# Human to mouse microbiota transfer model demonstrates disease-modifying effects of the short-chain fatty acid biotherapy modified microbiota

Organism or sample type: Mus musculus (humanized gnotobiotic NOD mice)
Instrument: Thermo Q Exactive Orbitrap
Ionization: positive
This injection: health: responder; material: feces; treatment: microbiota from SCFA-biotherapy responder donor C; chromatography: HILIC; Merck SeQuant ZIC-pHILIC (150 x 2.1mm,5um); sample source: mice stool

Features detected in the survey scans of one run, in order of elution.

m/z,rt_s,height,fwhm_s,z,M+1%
134.0814,367,3.7e6,91,-,-
248.0924,367,3.6e6,30,-,-
272.0642,367,3.0e6,24,-,-
285.0758,367,2.9e6,45,-,-
203.1394,367,2.6e6,82,-,-
265.1184,367,2.3e6,29,-,-
326.1230,367,2.2e6,36,-,-
326.1586,367,2.1e6,46,-,-
256.0695,367,2.0e6,47,-,-
328.1388,367,1.9e6,22,-,-
309.1437,367,1.8e6,35,-,-
218.0928,367,1.7e6,24,-,-
224.1285,367,1.7e6,45,-,-
237.1239,367,1.6e6,22,-,-
383.1535,367,1.5e6,55,-,-
304.1394,367,1.4e6,28,-,-
256.1301,367,1.4e6,29,-,-
259.1292,367,1.3e6,23,-,-
273.1450,367,1.3e6,51,-,-
396.1658,367,1.1e6,9,-,-
168.0659,367,1.1e6,73,-,-
244.1184,368,2.8e6,58,-,-
267.1341,368,2.7e6,67,-,-
184.0973,368,2.4e6,43,-,-
281.0919,369,3.4e6,27,-,-
234.0771,369,1.9e6,80,-,-
261.1450,369,1.6e6,33,-,-
310.1469,369,1.5e6,81,-,-
180.0660,369,1.4e6,65,-,-
168.1234,369,1.4e6,35,-,-
365.1458,370,3.5e6,79,-,-
172.0972,370,3.2e6,60,-,-
196.0974,370,3.0e6,67,-,-
186.0766,370,2.9e6,84,-,-
151.0968,370,2.8e6,31,-,-
314.1232,370,1.8e6,45,-,-
183.1133,370,1.5e6,33,-,-
276.1085,370,1.4e6,32,-,-
197.0926,370,1.4e6,79,-,-
128.0708,370,1.3e6,67,-,-
154.0866,370,1.3e6,46,-,-
258.0974,370,1.2e6,51,-,-
294.0972,370,4.5e6,45,-,-
171.1131,370,2.7e6,91,-,-
255.1340,370,2.4e6,80,-,-
312.1434,370,2.2e6,46,-,-
192.0694,370,1.5e6,36,-,-
235.1082,371,4.7e6,42,-,-
268.1178,371,3.4e6,45,-,-
242.1025,371,2.7e6,53,-,-
283.1420,371,2.5e6,55,-,-
217.0640,371,1.4e6,34,-,-
213.0983,371,1.2e6,42,-,-
271.1122,371,1.1e6,31,-,-
243.0870,372,3.7e6,45,-,-
252.0868,372,2.0e6,49,-,-
156.0658,372,1.5e6,70,-,-
288.1435,372,1.3e6,53,-,-
435.2236,372,1.2e6,21,-,-
225.1237,373,4.2e6,92,-,-
174.1129,373,2.8e6,67,-,-
170.0816,373,2.0e6,70,-,-
218.1029,373,1.9e6,71,-,-
174.0766,373,1.6e6,57,-,-
235.0606,373,1.5e6,59,-,-
189.0695,373,1.5e6,56,-,-
315.1555,373,1.1e6,30,-,-
176.0922,373,1.1e6,28,-,-
165.0549,373,1.1e6,39,-,-
214.0914,373,1.0e6,9,-,-
281.1499,374,2.7e6,62,-,-
190.1079,374,1.9e6,76,-,-
281.1137,374,1.2e6,63,-,-
168.1135,375,1.1e6,43,-,-
270.0975,376,3.6e6,72,-,-
230.1028,376,3.3e6,94,-,-
202.1079,376,2.3e6,51,-,-
302.1235,376,1.4e6,36,-,-
287.0705,376,1.1e6,33,-,-
140.0709,377,1.8e6,40,-,-
311.1830,377,1.4e6,38,-,-
238.1288,377,1.4e6,35,-,-
290.1249,377,1.1e6,95,-,-
225.0762,378,1.8e6,43,-,-
141.1137,378,1.6e6,68,-,-
323.1243,378,1.4e6,5,-,-
313.1390,378,1.1e6,25,-,-
188.0923,379,1.8e6,83,-,-
334.0894,379,1.7e6,50,-,-
223.1081,379,1.3e6,55,-,-
226.1187,379,1.1e6,75,-,-
351.1683,380,1.5e6,23,-,-
182.0816,380,2.5e6,73,-,-
285.1575,380,1.9e6,49,-,-
313.1117,380,1.2e6,32,-,-
192.1388,380,1.1e6,128,-,-
563.1378,384,2.1e6,38,-,-
169.0976,385,5.3e6,79,1,13
101.0792,386,3.2e6,62,-,-
227.1028,386,2.2e6,83,-,-
